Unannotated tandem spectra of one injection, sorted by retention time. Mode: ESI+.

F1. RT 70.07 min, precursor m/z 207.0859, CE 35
m/z: 189.059 151.064 133.049 128.882 146.948 144.972 88.983 176.006 111.057 177.138 68.945 149.007 179.120 161.032 191.116 83.000 165.103 192.138 121.078 174.841 119.029 178.228 85.099 163.053 135.071 197.809 101.049 95.001 136.949 108.852 99.138
rel_int: 100 70 43 31 28 23 18 16 10 7 6 6 5 5 4 4 4 3 2 2 2 2 2 2 2 2 1 1 1 1 1

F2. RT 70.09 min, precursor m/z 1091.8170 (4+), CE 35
m/z: 1058.971 1362.431 1192.067 1143.040 1411.547 1392.731 1313.799 1220.807 1022.191 1105.541 1393.480 1060.076 1143.745 1356.640 1017.587 1072.332 1279.971 1336.496 1658.126 1015.104 1466.540 1061.225 1352.672 1221.580 1572.954 920.404 1714.471 1335.822 1402.716 1010.794 1301.558 1607.461 963.461 1970.022 1810.928 1183.513
rel_int: 100 92 46 42 42 34 29 26 25 18 14 13 12 11 10 10 9 7 7 6 6 6 6 6 5 5 5 5 5 4 4 4 4 4 4 4

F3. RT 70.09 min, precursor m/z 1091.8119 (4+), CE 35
m/z: 1058.807 1142.869 1362.254 1313.490 1392.752 1192.227 1220.859 1059.655 1356.767 1048.454 1831.385 1466.047 1563.776 1713.965 1025.409 1105.417 1021.711 659.333 1223.099 1336.362 1399.727 1022.684 1301.401 1234.480 1072.604 1515.697 1411.811 1055.994 1657.299 791.224 922.623 1327.355 1166.777 1103.699 929.175 1352.508
rel_int: 100 81 55 40 39 23 19 18 17 16 14 12 12 12 12 12 11 9 9 8 7 7 7 7 6 6 6 6 5 5 5 5 5 4 4 4

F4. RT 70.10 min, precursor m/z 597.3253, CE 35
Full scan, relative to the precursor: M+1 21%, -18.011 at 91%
m/z: 579.198 433.061 553.161 539.078 417.289 561.183 509.296 588.370 388.459 383.266 335.206 337.222 551.255 224.991 554.177 511.138 537.270 295.302 385.202 523.684 389.078 391.309 483.792 580.265 311.011 434.920 543.473 293.223 469.474 301.142 541.220 409.275 521.282 525.258 250.956 341.375
rel_int: 100 55 31 16 15 15 14 14 13 13 13 12 11 11 11 11 11 10 10 9 8 8 8 7 7 6 6 6 6 6 6 6 6 5 5 5

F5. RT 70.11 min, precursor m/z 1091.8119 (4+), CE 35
m/z: 1142.955 1021.833 1058.621 1392.689 1362.640 1313.362 1059.967 1027.097 1379.333 1009.272 1191.828 1073.494 963.449 938.750 1336.210 1273.336 877.311 1722.218 1352.690 991.257 1051.272 767.372 1657.464 1063.962 1279.920 1572.051 1154.647 1493.561 820.388 929.068 911.235 1712.928 1234.709 1296.405 642.402 1072.482
rel_int: 100 65 46 40 39 33 30 29 23 20 20 19 15 14 13 13 12 12 12 12 10 10 9 9 9 8 8 8 8 8 7 7 7 7 7 6

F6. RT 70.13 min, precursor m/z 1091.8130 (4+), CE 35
m/z: 1059.086 1143.223 1362.764 1192.306 1393.032 1313.783 1221.183 1072.465 1411.669 1022.296 1280.222 1105.396 1048.585 1337.056 1572.755 1393.762 1060.275 1353.408 1714.288 1364.343 1011.052 1658.072 1106.281 938.314 1356.858 1144.078 1466.662 1607.916 1223.341 806.304 1023.394 1051.351 1415.447 1058.469 1831.964 1215.501
rel_int: 100 63 56 31 30 27 23 23 18 15 13 11 10 10 9 9 8 8 7 6 5 5 5 4 4 4 4 4 4 4 4 3 3 3 3 3

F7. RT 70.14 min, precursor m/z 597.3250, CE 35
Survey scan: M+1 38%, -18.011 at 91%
m/z: 579.270 433.071 553.313 537.365 435.183 335.154 465.372 510.943 467.378 483.309 395.118 397.350 443.505 533.231 417.003 267.295 241.252 491.092 385.047 363.353 325.241 507.054 409.292 539.336 487.501 425.798 321.210 560.726 353.250 281.351 451.413 420.885 463.212 255.239 453.048 295.006
rel_int: 100 29 18 13 11 11 10 9 9 9 9 8 8 7 7 7 7 7 7 6 6 6 6 5 5 5 5 5 5 4 4 4 4 4 4 4

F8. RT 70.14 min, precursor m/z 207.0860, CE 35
m/z: 189.008 151.063 128.958 132.987 144.990 146.889 88.959 176.119 177.076 179.053 110.853 165.065 68.936 83.021 148.981 163.088 160.981 175.130 170.850 107.021 191.060 98.933 190.219 123.029 100.955 192.019 84.939 198.213
rel_int: 100 77 34 34 26 19 16 14 9 7 7 6 6 5 4 4 3 3 3 3 2 2 2 2 2 2 1 1

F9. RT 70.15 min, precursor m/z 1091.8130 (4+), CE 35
m/z: 1059.247 1362.934 1143.423 1313.910 1393.537 1221.676 1412.125 1022.425 1192.287 1392.789 1072.594 1060.189 1715.174 1279.785 1308.094 1337.299 1049.018 1357.500 1832.312 1414.268 1658.124 1336.643 1301.491 1970.930 1281.087 963.638 1573.312 1997.232 1061.959 1063.116 938.110 928.540 1105.456 1562.543 1074.223 1970.200
rel_int: 100 76 55 42 42 39 33 30 29 19 17 15 13 11 10 10 9 9 8 7 7 6 6 6 5 5 5 5 5 5 5 4 4 4 4 4

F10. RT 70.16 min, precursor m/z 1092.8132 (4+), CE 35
m/z: 1059.056 1362.793 1313.664 1221.317 1143.067 1393.175 1411.770 1022.291 1192.170 1105.293 1048.957 1059.848 1336.872 1215.234 1072.849 1607.782 1357.318 1211.904 1279.571 1970.454 1657.675 1063.202 1192.838 1011.543 1054.962 1608.793 1336.017 1023.245 1572.508 1301.410 1143.870 1788.100 1302.515 1061.053 1015.338 791.492
rel_int: 100 56 43 39 35 29 27 26 17 16 12 8 8 8 8 8 6 6 6 6 5 5 5 5 5 5 5 4 4 4 4 4 4 4 4 3

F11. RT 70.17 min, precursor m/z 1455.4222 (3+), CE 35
m/z: 1392.614 1279.742 1580.325 1236.694 1806.697 1221.691 1571.962 1433.384 1166.658 1713.757 1394.111 1773.269 1581.734 1326.925 1674.601 1787.192 1132.290 1676.824 1380.193 1401.090 938.228 1438.720 898.067 954.344 1970.781 1513.827 1365.677 1581.037 1384.679
rel_int: 100 47 31 25 21 18 16 15 13 12 12 11 9 8 8 8 7 7 6 6 6 5 5 5 5 5 5 4 4

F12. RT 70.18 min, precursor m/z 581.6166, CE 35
m/z: 563.468 437.136 523.154 368.194 543.569 521.207 393.181 443.957 537.321 397.261 396.046 493.044 449.159 468.832 329.251 345.297 477.488 435.206 441.063 389.283 467.269 274.965 269.098 535.228 564.468 227.180 295.239 367.271 255.126 257.175 399.032 287.171 452.986 411.350 503.594 381.392
rel_int: 100 70 70 60 51 48 41 41 39 39 33 32 31 28 27 27 26 25 25 24 23 23 23 20 20 19 18 18 18 18 18 18 17 17 16 16

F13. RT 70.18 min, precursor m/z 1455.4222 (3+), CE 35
m/z: 955.069 1438.468 1242.689 1943.106 1536.031
rel_int: 100 76 49 44 23

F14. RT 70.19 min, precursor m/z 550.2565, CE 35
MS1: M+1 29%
m/z: 403.232 421.067 475.347 532.099 179.025 302.192
rel_int: 100 9 8 2 1 1

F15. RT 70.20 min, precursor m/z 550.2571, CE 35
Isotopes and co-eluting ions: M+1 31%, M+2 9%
m/z: 403.232 421.023 475.305 532.311 179.038 308.181 302.075
rel_int: 100 10 8 2 2 1 1

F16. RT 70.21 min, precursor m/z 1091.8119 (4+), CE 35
m/z: 1073.064 929.065 1027.443 911.195 1073.702 987.325 731.753 1269.265 743.774 875.729 767.274 416.386 1058.814 927.344 1037.457 1063.364 865.738 604.860 523.114 929.677 807.323 840.513 992.479 845.188 1019.686 773.459
rel_int: 100 67 66 42 22 20 19 18 17 17 16 16 15 14 14 14 12 11 10 10 8 7 7 7 5 5

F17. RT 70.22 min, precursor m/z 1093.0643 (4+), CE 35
m/z: 1059.174 1362.993 1221.463 1143.414 1192.368 1412.029 1022.485 1314.021 1393.363 1105.838 1353.524 1412.974 1011.097 1060.249 1072.910 1054.976 1336.996 1832.143 1394.297 1048.846 1516.493 1714.537 1281.187 660.128 427.270 1302.613 929.119 1439.061 1215.166 572.328 1222.123 1657.778 1053.471 1279.633 1193.048 495.286
rel_int: 100 95 70 62 58 37 34 34 30 21 13 10 9 9 9 8 7 6 6 6 6 5 5 5 4 4 4 4 4 4 4 4 4 4 4 4

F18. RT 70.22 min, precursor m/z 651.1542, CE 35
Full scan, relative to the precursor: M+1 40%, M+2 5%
m/z: 520.158 271.116 272.157 519.225 565.901 434.220 433.168 475.168 404.075 502.049 633.297 501.073 244.306 476.228 591.267 634.432 583.215 564.956 608.256 606.954 617.498 335.311 619.239 459.690
rel_int: 100 93 90 27 8 6 4 4 3 3 3 2 2 2 1 1 1 1 1 1 1 1 1 1

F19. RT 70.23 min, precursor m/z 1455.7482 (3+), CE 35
m/z: 1392.498 1580.499 1129.330 1806.766 1236.766 1919.698 1279.546 945.969 817.875 1563.861 963.480 1506.962 1223.182 1241.846 663.456 1657.880 1714.062 1748.455 1790.962 991.489 1393.202 1726.515 1396.374 1433.667 850.884 942.305 1399.043 1186.323 684.169 1975.958
rel_int: 100 67 24 20 17 16 15 14 13 13 12 11 9 8 7 6 6 5 5 5 4 4 4 4 4 3 3 3 3 3

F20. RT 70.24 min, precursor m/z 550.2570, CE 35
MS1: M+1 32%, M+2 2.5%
m/z: 403.237 404.274 421.095 475.283 422.121 476.278 179.023 532.283 533.283 308.079
rel_int: 100 50 14 7 5 4 2 2 2 1

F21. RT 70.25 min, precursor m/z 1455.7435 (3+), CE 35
m/z: 1044.935 1112.410 1096.624 1618.177
rel_int: 100 77 56 39

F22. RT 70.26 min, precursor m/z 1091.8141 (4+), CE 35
m/z: 929.454 1027.237 767.576 1045.397 947.684 1073.345 1055.499 992.656 478.936 865.627 335.584 851.568 1063.559 540.433 1074.651 326.249 958.857 756.430 905.204 1047.100 606.649 829.377
rel_int: 100 71 48 46 36 29 25 23 23 20 20 14 14 13 13 12 11 11 11 10 8 8

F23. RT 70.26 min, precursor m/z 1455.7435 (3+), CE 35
m/z: 1392.596 1393.211 1580.381 1279.938 1138.110 1336.497 1657.653 1581.381 1693.680 1970.212 1129.713 1337.500 1045.600 1384.516 964.022 1305.003 902.946 685.416 1845.877 1413.631 1271.118 1836.031 1714.958 1112.562 1627.279 891.543 1207.597 1807.999 1698.557 811.265 1806.266 1959.712 1433.611 426.375 1374.893 1194.419
rel_int: 100 94 54 36 34 26 16 16 15 13 12 12 12 11 10 9 6 6 6 6 6 5 5 5 5 5 5 5 4 4 4 4 4 4 3 3

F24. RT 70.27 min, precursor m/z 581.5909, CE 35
m/z: 563.519 562.792 545.269 521.312 399.249 417.124 535.350 248.900 448.943 517.032 509.282 419.170 353.298 287.009 551.343 493.283 365.203 389.406 484.829 305.260 393.140 313.351 489.235 437.383 351.304 317.347 564.434 435.176 523.432 447.055 172.962 413.151 306.763 489.967 386.061 533.218
rel_int: 100 69 55 49 49 47 38 30 29 28 28 26 25 23 22 21 21 21 20 19 19 17 17 17 16 15 15 15 15 13 12 12 12 12 12 11

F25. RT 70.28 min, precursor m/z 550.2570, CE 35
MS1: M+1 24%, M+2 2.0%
m/z: 403.299 404.296 421.086 475.172 422.202 476.263 532.173 179.012 308.193
rel_int: 100 27 13 7 3 3 2 1 1

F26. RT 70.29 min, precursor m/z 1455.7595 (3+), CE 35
m/z: 1393.283 1336.293 1392.655 1580.545 1279.534 1223.210 1383.745 1513.711 1223.823 1888.625 1572.364 1290.314 1581.669 1590.894 1280.678 1607.844 1516.335 963.577 1506.252 1806.696 1138.093 1044.995 812.903 1601.024 1407.060 1734.126 1222.486 1433.608 1105.473 1564.600 1466.661 1505.560 1036.445 704.235 1052.177 1788.003
rel_int: 100 95 94 83 49 49 40 38 36 31 29 28 23 22 22 21 20 19 18 18 17 17 17 14 14 14 14 13 11 11 10 10 9 9 8 8

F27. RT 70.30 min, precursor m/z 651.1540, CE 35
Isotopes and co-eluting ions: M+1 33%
m/z: 520.200 271.031 272.093 519.094 566.119 633.177 434.095 634.050 565.368 476.206 404.078 474.984 607.983 403.197 502.179 433.243 593.359 563.582 291.155 229.164 602.176 440.184 495.393 313.124 635.093 504.146 314.215
rel_int: 100 99 84 28 10 7 6 6 5 5 3 3 3 3 3 3 2 2 1 1 1 1 1 1 1 1 1

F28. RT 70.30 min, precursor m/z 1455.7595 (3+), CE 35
m/z: 1705.082 1919.592 747.124 599.165 1033.474 1657.283 1092.455 1411.138 1580.318
rel_int: 100 80 55 46 33 31 24 21 18

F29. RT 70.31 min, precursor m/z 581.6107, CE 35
m/z: 563.344 564.237 287.146 417.095 507.125 252.855 411.224 397.145 403.098 312.250 269.298 367.223 449.228 521.362 481.018 350.145 395.244 483.696 208.156 519.519 533.435 419.091 493.238 409.231 545.420 289.289 188.997 447.179 373.139 307.142 437.274 527.406 322.380 237.198 195.022 475.299
rel_int: 100 46 37 35 29 24 22 22 22 19 19 18 17 17 17 17 16 16 16 16 16 15 14 14 13 13 13 13 12 12 12 11 11 10 10 10

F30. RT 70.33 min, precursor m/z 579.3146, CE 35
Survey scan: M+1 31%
m/z: 561.215 267.164 367.271 435.465 543.286 311.303 395.213 339.196 269.250 239.241 321.235 505.261 293.269 451.349 417.200 241.238 285.058 195.162 349.273 525.383 377.385 283.254 274.946 315.263 505.894 183.158 225.101 211.070 532.893 501.423 257.183 433.257 487.321 517.897 273.334 521.408
rel_int: 100 56 55 45 45 37 30 26 26 24 19 19 19 16 14 14 14 12 12 11 11 11 11 10 9 9 9 9 8 8 8 7 7 7 6 6

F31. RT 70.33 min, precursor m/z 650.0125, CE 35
m/z: 520.255 519.273 374.306 372.943 631.126 270.963 521.245 632.290 603.383 417.503 427.412 327.056 509.745 503.266 531.982 318.255 444.977 418.177 606.964 342.155 429.393 474.917 585.901 375.286 368.276 316.242 589.833 461.274 615.489 258.078 389.413 381.016 617.121 592.097 575.452 423.275
rel_int: 100 57 52 39 30 28 21 17 13 12 11 11 11 11 10 9 9 9 9 9 9 9 8 8 8 8 8 8 8 7 7 7 7 7 6 6

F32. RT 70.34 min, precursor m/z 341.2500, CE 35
m/z: 323.315 299.316 247.208 305.294 135.107 161.058 109.121 147.098 245.073 313.178 217.165 295.194 120.999 283.279 309.197 175.108 259.225 149.165 151.146 255.176 205.169 300.227 197.048
rel_int: 100 5 5 4 2 2 2 2 2 2 2 2 2 1 1 1 1 1 1 1 1 1 1

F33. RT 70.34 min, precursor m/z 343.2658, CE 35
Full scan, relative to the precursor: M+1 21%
m/z: 325.215 307.361 247.134 296.942
rel_int: 100 4 3 1

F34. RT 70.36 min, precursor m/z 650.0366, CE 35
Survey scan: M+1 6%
m/z: 520.184 271.129 374.207 373.110 519.184 631.486 417.217 521.119 632.303 605.366 403.114 221.242 400.134 575.199 453.404 225.165 613.489 342.226 431.183 518.427 475.488 375.220 194.886 591.484 578.496 563.080 594.503 488.467 588.461 502.084 332.275 209.223 590.586 583.376 357.256 223.018
rel_int: 100 63 57 57 55 43 34 29 25 19 18 17 16 15 14 14 14 13 12 12 12 11 11 11 11 10 10 10 10 10 9 9 9 9 9 9

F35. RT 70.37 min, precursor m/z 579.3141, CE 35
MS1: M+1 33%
m/z: 561.276 367.184 435.375 395.212 543.257 267.249 339.298 321.139 377.136 349.208 285.093 417.310 241.044 469.245 323.316 269.228 525.337 505.294 519.407 451.086 452.979 239.111 311.253 459.248 507.172 515.350 491.325 293.242 501.287 457.217 303.257 183.090 166.988 511.290 343.392 307.192
rel_int: 100 64 49 49 42 40 33 31 29 24 21 21 20 20 19 19 18 17 16 15 14 14 13 11 11 11 10 10 10 10 9 9 8 8 8 8

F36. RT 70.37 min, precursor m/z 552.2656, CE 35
m/z: 405.199 404.253 403.281 423.104 422.065 477.383 476.304 178.982 421.015 534.403 308.135 475.108 181.202
rel_int: 100 57 21 11 9 8 7 2 2 1 1 1 1

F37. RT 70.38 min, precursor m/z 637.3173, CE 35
m/z: 425.247 453.219 301.149 426.365 505.083 619.031 619.631 475.358 601.321 605.431 465.151
rel_int: 100 44 8 5 4 3 2 2 2 1 1

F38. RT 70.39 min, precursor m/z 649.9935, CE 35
m/z: 520.294 374.249 631.417 373.329 271.168 519.082 417.318 521.547 561.460 400.120 632.237 272.221 473.067 221.964 385.026 274.066 606.356 269.040 574.374 374.959 328.128 563.186 444.443 407.270 380.969 376.169 215.039 314.977 517.258 341.036 544.283 403.194 474.903 586.556 614.259 437.319
rel_int: 100 47 47 36 34 32 31 28 20 18 17 16 15 15 14 13 13 12 12 10 10 10 9 9 8 8 8 8 8 7 7 7 7 7 6 6

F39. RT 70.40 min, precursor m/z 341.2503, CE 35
m/z: 323.330 247.220 283.193 305.277 135.071 147.045 120.975 270.987 109.059 209.172 300.136 163.075 299.092 149.117 245.246 183.088 161.151 205.210 169.014 217.163 313.327 175.088 253.233 123.138 186.965 173.017 215.214 281.135 255.140 143.002 151.131
rel_int: 100 5 4 4 3 3 3 3 3 2 2 2 2 2 2 2 2 2 2 2 2 2 1 1 1 1 1 1 1 1 1

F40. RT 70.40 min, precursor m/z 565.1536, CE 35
m/z: 271.077 433.001 546.324 547.374 403.338 529.394 528.535 415.139 393.357
rel_int: 100 42 7 4 2 1 1 1 1

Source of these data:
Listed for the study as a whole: Petroselinum crispum, blank sample
Instrument: LTQ-FT (Thermo Fisher Scientific)
This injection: cultivar: Paramount; treatment: greenhouse grown; organism: Petroselinum crispum
Project: LC-MS analysis of parsley
